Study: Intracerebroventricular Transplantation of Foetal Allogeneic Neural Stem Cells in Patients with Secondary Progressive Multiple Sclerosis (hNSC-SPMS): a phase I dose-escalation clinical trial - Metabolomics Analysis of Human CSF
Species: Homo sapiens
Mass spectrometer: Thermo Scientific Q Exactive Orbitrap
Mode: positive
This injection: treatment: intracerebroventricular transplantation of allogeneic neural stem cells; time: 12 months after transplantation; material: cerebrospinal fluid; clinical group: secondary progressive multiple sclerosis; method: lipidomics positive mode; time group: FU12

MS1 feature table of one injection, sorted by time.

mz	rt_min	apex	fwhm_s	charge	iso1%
341.305	1.75	5.9e4	19	-	-
367.070	1.75	5.8e4	11	-	-
423.214	1.75	5.3e4	11	-	-
179.076	1.75	3.9e4	12	-	-
404.992	1.75	3.3e4	8	-	-
496.339	1.77	2.5e5	6	-	-
337.329	1.77	1.2e5	16	-	-
264.172	1.77	4.5e4	20	-	-
158.972	1.77	3.9e4	12	-	-
521.117	1.79	2.0e5	11	1	37
319.299	1.79	9.1e4	16	-	-
228.232	1.79	7.6e4	16	-	-
350.305	1.79	6.8e4	10	-	-
130.159	1.79	3.2e4	10	-	-
265.252	1.82	1.9e5	6	-	-
284.331	1.82	1.0e5	11	-	-
265.167	1.82	7.8e4	11	-	-
139.123	1.82	6.1e4	9	-	-
263.134	1.82	5.7e4	14	-	-
201.063	1.82	4.3e4	11	-	-
125.100	1.84	2.4e5	11	-	-
371.903	1.84	1.1e5	5	-	-
339.039	1.84	1.1e5	13	-	-
354.285	1.84	9.3e4	149	-	-
234.006	1.84	5.2e4	10	-	-
167.154	1.84	4.3e4	27	-	-
146.154	1.84	4.3e4	17	-	-
140.985	1.84	4.2e4	12	-	-
250.177	1.84	3.5e4	12	-	-
522.355	1.86	1.2e5	7	-	-
422.134	1.88	1.6e5	6	-	-
159.033	1.88	1.1e5	62	-	-
482.404	1.88	8.1e4	22	-	-
203.076	1.88	5.1e4	9	-	-
230.998	1.90	1.8e5	7	-	-
385.243	1.90	1.7e5	7	-	-
266.087	1.90	1.6e5	11	-	-
303.253	1.90	1.6e5	6	-	-
265.019	1.90	1.2e5	9	-	-
329.035	1.90	1.0e5	15	-	-
208.040	1.90	9.5e4	13	-	-
632.152	1.90	8.4e4	5	-	-
327.056	1.90	8.1e4	17	-	-
325.022	1.90	7.9e4	14	-	-
438.379	1.90	7.8e4	21	-	-
198.204	1.90	5.6e4	32	-	-
285.027	1.92	2.6e5	7	-	-
174.040	1.92	2.6e5	6	-	-
303.055	1.92	2.3e5	6	-	-
212.080	1.92	2.3e5	7	-	-
286.100	1.92	2.1e5	13	-	-
252.148	1.92	2.0e5	7	-	-
133.013	1.92	1.9e5	10	-	-
192.980	1.92	1.9e5	11	-	-
288.079	1.92	1.9e5	9	-	-
287.097	1.92	1.7e5	12	-	-
177.125	1.92	1.7e5	7	-	-
171.014	1.92	1.7e5	9	-	-
152.024	1.92	1.7e5	7	-	-
522.204	1.92	1.6e5	9	-	-
252.035	1.92	1.6e5	11	-	-
230.981	1.92	1.5e5	11	-	-
308.026	1.92	1.5e5	7	-	-
153.003	1.92	1.5e5	7	-	-
375.077	1.92	1.4e5	13	-	-
289.076	1.92	1.3e5	9	-	-
170.034	1.92	1.3e5	9	-	-
153.021	1.92	1.3e5	7	-	-
134.639	1.92	1.2e5	9	-	-
269.086	1.92	1.2e5	5	-	-
345.067	1.92	1.2e5	10	-	-
235.118	1.92	1.2e5	7	-	-
433.083	1.92	1.1e5	9	-	-
147.062	1.92	1.0e5	15	-	-
438.614	1.92	9.6e4	6	-	-
286.009	1.92	9.6e4	10	-	-
253.016	1.92	8.9e4	14	-	-
171.031	1.92	8.6e4	7	-	-
345.101	1.92	8.4e4	9	-	-
253.996	1.92	8.3e4	7	-	-
248.981	1.92	8.0e4	7	-	-
343.013	1.92	8.0e4	11	-	-
295.175	1.92	7.7e4	5	-	-
492.143	1.92	7.2e4	10	-	-
176.985	1.92	7.0e4	10	-	-
247.012	1.92	6.1e4	7	-	-
238.078	1.94	1.5e5	11	-	-
335.294	1.94	9.7e4	13	-	-
290.058	1.94	7.8e4	9	-	-
526.431	1.94	6.8e4	18	-	-
344.087	1.94	6.3e4	10	-	-
262.981	1.94	5.4e4	16	-	-
303.077	1.94	5.0e4	32	-	-
358.050	1.94	5.0e4	10	-	-
745.218	1.96	2.0e5	6	-	-
374.302	1.96	2.0e5	10	-	-
709.147	1.96	1.8e5	5	-	-
725.121	1.96	1.1e5	5	-	-
523.069	1.98	2.6e5	5	-	-
391.090	1.98	2.6e5	7	-	-
561.098	1.98	2.2e5	5	-	-
487.166	1.98	2.1e5	5	-	-
401.075	1.98	2.0e5	7	-	-
382.044	1.98	1.8e5	6	-	-
326.965	1.98	1.7e5	11	-	-
605.178	1.98	1.6e5	5	-	-
606.179	1.98	1.2e5	6	-	-
357.300	1.98	9.1e4	11	-	-
420.153	2.00	2.5e5	6	-	-
475.094	2.00	2.5e5	7	1	38
263.237	2.00	2.0e5	9	-	-
410.374	2.00	1.7e5	10	-	-
344.976	2.00	9.5e4	5	-	-
491.125	2.00	9.4e4	9	-	-
324.986	2.00	9.4e4	20	-	-
170.117	2.00	8.8e4	174	-	-
334.311	2.00	8.1e4	7	-	-
433.047	2.00	7.8e4	7	-	-
419.085	2.00	6.9e4	7	-	-
616.121	2.00	6.8e4	6	-	-
245.226	2.00	5.7e4	11	-	-
596.136	2.00	5.6e4	7	-	-
531.274	2.02	1.8e5	6	-	-
471.060	2.02	1.4e5	7	-	-
563.090	2.08	1.6e5	6	-	-
595.136	2.08	1.2e5	9	-	-
524.371	2.08	9.0e4	7	-	-
496.420	2.08	7.0e4	9	-	-
326.094	2.08	5.8e4	26	-	-
203.076	2.08	4.5e4	10	-	-
166.051	2.08	4.3e4	9	-	-
283.038	2.08	3.3e4	7	-	-
387.310	2.10	2.3e5	7	-	-
542.102	2.10	1.2e5	6	-	-
341.305	2.10	8.2e4	12	-	-
195.123	2.10	7.8e4	107	-	-
297.278	2.10	4.7e4	7	-	-
132.138	2.12	1.8e5	35	-	-
674.462	2.12	1.4e5	9	-	-
724.408	2.14	1.7e5	6	-	-
412.388	2.14	1.6e5	11	-	-
778.209	2.14	1.5e5	5	-	-
659.287	2.14	1.5e5	5	-	-
319.299	2.14	9.5e4	9	-	-
225.159	2.14	3.4e4	7	-	-
281.042	2.16	2.0e5	10	-	-
342.054	2.16	1.2e5	7	-	-
619.140	2.16	1.1e5	6	-	-
489.091	2.16	7.6e4	5	-	-
612.216	2.16	6.7e4	9	-	-
301.066	2.16	5.8e4	9	-	-
325.022	2.16	5.5e4	16	-	-
228.159	2.16	5.2e4	48	-	-
285.125	2.16	4.2e4	7	-	-
536.166	2.18	2.3e5	9	-	-
553.815	2.18	1.6e5	9	-	-
371.304	2.18	1.5e5	10	-	-
610.238	2.18	1.2e5	10	1	60
563.165	2.18	9.9e4	7	-	-
269.977	2.18	9.0e4	10	-	-
419.122	2.18	8.6e4	9	-	-
266.988	2.18	6.7e4	16	-	-
408.117	2.18	6.6e4	40	-	-
239.149	2.18	5.8e4	50	-	-
343.050	2.18	5.4e4	6	-	-
286.009	2.18	4.1e4	10	-	-
265.252	2.20	2.2e5	7	-	-
475.002	2.20	2.0e5	7	-	-
507.065	2.20	9.9e4	9	-	-
491.035	2.20	9.0e4	9	-	-
554.534	2.20	8.2e4	9	-	-
564.074	2.20	7.6e4	7	-	-
381.167	2.20	4.7e4	14	-	-
304.261	2.23	1.2e5	11	-	-
247.242	2.23	6.6e4	6	-	-
554.808	2.23	3.7e4	9	-	-
695.137	2.25	5.8e4	23	-	-
674.113	2.25	3.9e4	6	-	-
644.188	2.27	8.4e4	6	-	-
412.094	2.27	4.5e4	5	-	-
416.215	2.27	4.1e4	30	-	-
238.078	2.29	2.1e5	5	-	-
360.323	2.29	1.8e5	5	-	-
545.080	2.29	1.7e5	7	1	38
181.071	2.29	1.2e5	10	-	-
239.076	2.29	1.2e5	7	-	-
522.204	2.29	1.2e5	10	-	-
321.315	2.29	1.1e5	5	-	-
450.115	2.29	8.2e4	7	-	-
163.060	2.29	7.2e4	10	-	-
710.146	2.29	5.3e4	7	-	-
308.294	2.29	4.7e4	5	-	-
688.160	2.31	2.2e5	6	1	68
357.050	2.33	1.6e5	12	-	-
475.185	2.33	1.4e5	7	-	-
342.017	2.33	1.1e5	9	-	-
589.098	2.33	7.7e4	5	-	-
343.015	2.33	5.5e4	7	-	-
269.211	2.33	4.8e4	49	-	-
363.253	2.33	4.0e4	10	-	-
241.216	2.33	3.9e4	26	-	-
401.075	2.35	2.3e5	9	1	28
695.094	2.35	2.2e5	10	1	47
561.098	2.35	2.1e5	6	1	46
326.965	2.35	2.1e5	7	-	-
606.180	2.35	1.8e5	5	-	-
947.234	2.35	1.7e5	5	1	94
523.068	2.35	1.6e5	5	-	-
382.044	2.35	1.4e5	7	1	40
607.176	2.35	1.4e5	5	-	-
567.118	2.35	1.4e5	6	-	-
627.161	2.35	1.3e5	5	-	-
491.125	2.35	1.3e5	7	-	-
344.976	2.35	1.3e5	7	-	-
415.341	2.35	1.2e5	6	-	-
419.085	2.35	9.9e4	9	-	-
433.047	2.35	9.3e4	10	-	-
433.084	2.35	8.0e4	10	-	-
655.103	2.35	7.9e4	11	-	-
361.007	2.35	7.3e4	7	-	-
324.986	2.35	7.2e4	14	-	-
203.076	2.35	4.1e4	10	-	-
269.247	2.35	4.0e4	28	-	-
627.766	2.37	7.3e4	9	-	-
368.425	2.37	3.9e4	13	-	-
781.187	2.39	2.1e5	5	1	48
655.131	2.39	1.9e5	6	1	58
334.310	2.39	9.2e4	10	-	-
684.256	2.39	6.7e4	7	-	-
158.972	2.39	3.7e4	22	-	-
167.048	2.39	3.6e4	27	-	-
173.128	2.41	6.0e4	188	-	-
381.297	2.45	1.0e5	6	-	-
341.305	2.45	5.7e4	13	-	-
262.982	2.45	5.5e4	63	-	-
329.007	2.47	4.2e4	37	-	-
412.094	2.47	3.1e4	30	-	-
551.165	2.50	1.9e5	6	1	56
447.347	2.50	1.6e5	9	1	31
596.223	2.50	1.3e5	9	1	50
655.168	2.50	5.3e4	6	-	-
337.075	2.50	2.6e4	23	-	-
154.098	2.50	2.2e4	48	-	-
716.228	2.52	1.8e5	6	-	-
673.197	2.52	1.7e5	5	-	-
507.066	2.52	1.1e5	6	-	-
651.102	2.52	1.1e5	6	1	54
579.196	2.52	9.3e4	6	-	-
718.229	2.52	6.9e4	6	-	-
581.102	2.52	6.9e4	10	-	-
536.165	2.52	4.4e4	13	-	-
563.165	2.52	4.0e4	10	-	-
506.106	2.52	3.2e4	10	-	-
399.347	2.52	2.4e4	53	-	-
171.113	2.52	2.1e4	87	-	-
655.194	2.54	2.4e5	8	-	-
475.003	2.54	2.3e5	6	1	34
850.250	2.54	2.2e5	4	1	78
563.074	2.54	2.1e5	8	1	50
429.240	2.54	1.8e5	9	1	22
656.195	2.54	1.6e5	8	1	63
891.277	2.54	1.5e5	5	1	89
491.035	2.54	8.8e4	8	-	-
436.342	2.54	8.7e4	14	-	-
803.542	2.54	7.2e4	6	1	47
492.405	2.54	6.4e4	12	-	-
464.373	2.54	5.2e4	10	-	-
454.293	2.54	5.2e4	5	-	-
639.161	2.54	4.4e4	5	-	-
495.270	2.54	4.3e4	12	-	-
190.050	2.54	3.4e4	8	-	-
685.186	2.56	2.1e5	6	1	60
730.245	2.56	2.0e5	5	-	-
731.245	2.56	1.6e5	5	1	63
261.148	2.56	7.7e4	10	-	-
259.190	2.56	7.4e4	9	-	-
840.156	2.56	4.4e4	11	1	77
438.379	2.56	3.3e4	147	-	-
389.015	2.56	3.0e4	43	-	-
344.985	2.56	2.4e4	39	-	-
211.099	2.56	2.3e4	34	-	-
595.157	2.60	5.6e4	12	-	-
508.191	2.60	2.8e4	17	-	-
206.175	2.62	2.1e4	34	-	-
128.107	2.62	1.9e4	43	-	-
688.160	2.65	2.5e5	6	-	-
312.326	2.65	5.8e4	12	-	-
729.187	2.65	4.6e4	6	-	-
521.183	2.65	4.0e4	32	-	-
634.149	2.65	2.5e4	8	-	-
631.194	2.67	2.4e5	33	1	36
321.315	2.67	1.1e5	9	-	-
669.155	2.67	8.3e4	8	-	-
670.155	2.67	6.4e4	5	-	-
396.395	2.67	3.6e4	9	-	-
419.316	2.69	1.3e5	13	1	26
368.425	2.69	4.9e4	13	-	-
305.110	2.69	2.5e4	38	-	-
210.106	2.69	2.3e4	18	-	-
477.369	2.69	2.3e4	8	-	-
570.458	2.69	1.9e4	38	-	-
781.189	2.71	1.3e5	7	1	75
797.161	2.71	3.7e4	7	-	-
441.297	2.71	3.2e4	8	-	-
853.228	2.71	2.8e4	8	-	-
852.229	2.71	2.6e4	8	-	-
893.258	2.71	2.5e4	8	-	-
894.255	2.71	2.5e4	9	-	-
279.232	2.71	2.0e4	38	-	-
156.102	2.71	1.7e4	35	-	-
780.190	2.73	8.1e4	9	-	-
153.102	2.73	1.8e4	120	-	-
614.164	2.75	3.4e4	9	-	-
155.118	2.75	1.7e4	18	-	-
366.373	2.78	1.1e5	12	-	-
745.153	2.78	5.7e4	7	1	55
433.332	2.78	4.4e4	9	-	-
803.207	2.78	4.1e4	8	1	74
767.136	2.78	2.9e4	9	-	-
711.494	2.80	3.6e4	5	-	-
459.285	2.80	2.0e4	42	-	-
850.251	2.82	2.6e5	5	1	80
716.229	2.82	1.5e5	7	1	70
757.256	2.82	9.8e4	7	1	69
912.197	2.82	3.4e4	9	1	85
519.344	2.82	2.5e4	42	-	-
474.268	2.82	1.9e4	21	-	-
505.400	2.84	4.4e4	9	-	-
469.329	2.84	3.5e4	8	-	-
953.224	2.84	2.9e4	8	1	94
226.109	2.84	1.6e4	13	-	-
447.347	2.86	1.6e5	9	1	33
168.113	2.86	1.6e4	10	-	-
496.420	2.86	1.3e4	10	-	-
685.186	2.88	4.3e4	7	-	-
425.363	2.88	2.9e4	7	-	-
461.362	2.88	2.4e4	9	-	-
924.270	2.91	4.9e4	7	1	73
218.175	2.91	1.4e4	14	-	-
204.994	2.91	1.3e4	10	-	-
721.507	2.93	2.0e5	8	1	57
750.559	2.93	6.3e4	8	1	63
473.265	2.93	5.9e4	70	-	-
965.296	2.93	5.7e4	7	1	89
707.169	2.93	3.7e4	7	-	-
655.194	2.93	3.1e4	7	1	60
708.170	2.93	2.7e4	5	-	-
563.075	2.93	2.2e4	5	-	-
202.056	2.93	1.8e4	21	-	-
285.243	2.93	1.7e4	31	-	-
302.058	2.93	1.4e4	12	-	-
512.416	2.93	1.4e4	14	-	-
764.574	2.95	2.5e4	5	-	-
206.114	2.95	1.9e4	25	-	-
242.124	2.95	1.7e4	38	-	-
202.129	2.97	3.0e4	48	-	-
893.256	2.97	2.8e4	5	-	-
854.229	2.97	2.4e4	5	-	-
852.229	2.99	3.7e4	5	-	-
894.257	2.99	3.0e4	5	-	-
227.106	2.99	2.7e4	56	-	-
206.028	2.99	2.5e4	46	-	-
300.024	2.99	2.4e4	38	-	-
245.141	3.02	9.8e4	77	-	-
394.346	3.02	4.1e4	8	-	-
341.001	3.02	1.7e4	30	-	-
218.107	3.04	8.5e4	52	-	-
260.081	3.04	3.2e4	55	-	-
198.989	3.04	3.0e4	47	-	-
228.083	3.04	2.5e4	37	-	-
227.056	3.04	1.9e4	16	-	-
361.042	3.04	1.7e4	21	-	-
241.036	3.06	7.3e4	35	-	-
367.070	3.06	6.6e4	53	1	26
760.585	3.06	6.2e4	5	-	-
223.121	3.06	4.1e4	51	-	-
327.095	3.06	3.5e4	30	-	-
241.123	3.06	3.2e4	47	-	-
219.144	3.06	2.8e4	46	-	-
279.112	3.06	2.8e4	55	-	-
180.978	3.06	2.7e4	48	-	-
319.092	3.06	2.5e4	31	-	-
317.022	3.06	2.2e4	23	-	-
200.023	3.06	2.1e4	38	-	-
141.983	3.06	1.9e4	39	-	-
183.048	3.06	1.7e4	18	-	-
320.057	3.06	1.6e4	17	-	-
246.137	3.08	1.2e5	55	-	-
244.103	3.08	4.7e4	88	-	-
322.990	3.08	4.0e4	31	-	-
303.114	3.08	4.0e4	31	-	-
139.988	3.08	3.6e4	59	-	-
284.047	3.08	3.1e4	34	-	-
183.012	3.08	2.4e4	42	-	-
282.014	3.08	2.3e4	31	-	-
181.015	3.08	1.8e4	27	-	-
338.968	3.08	1.6e4	10	-	-
361.102	3.10	1.4e5	37	1	23
185.082	3.10	1.2e5	79	1	19
342.071	3.10	7.9e4	31	1	20
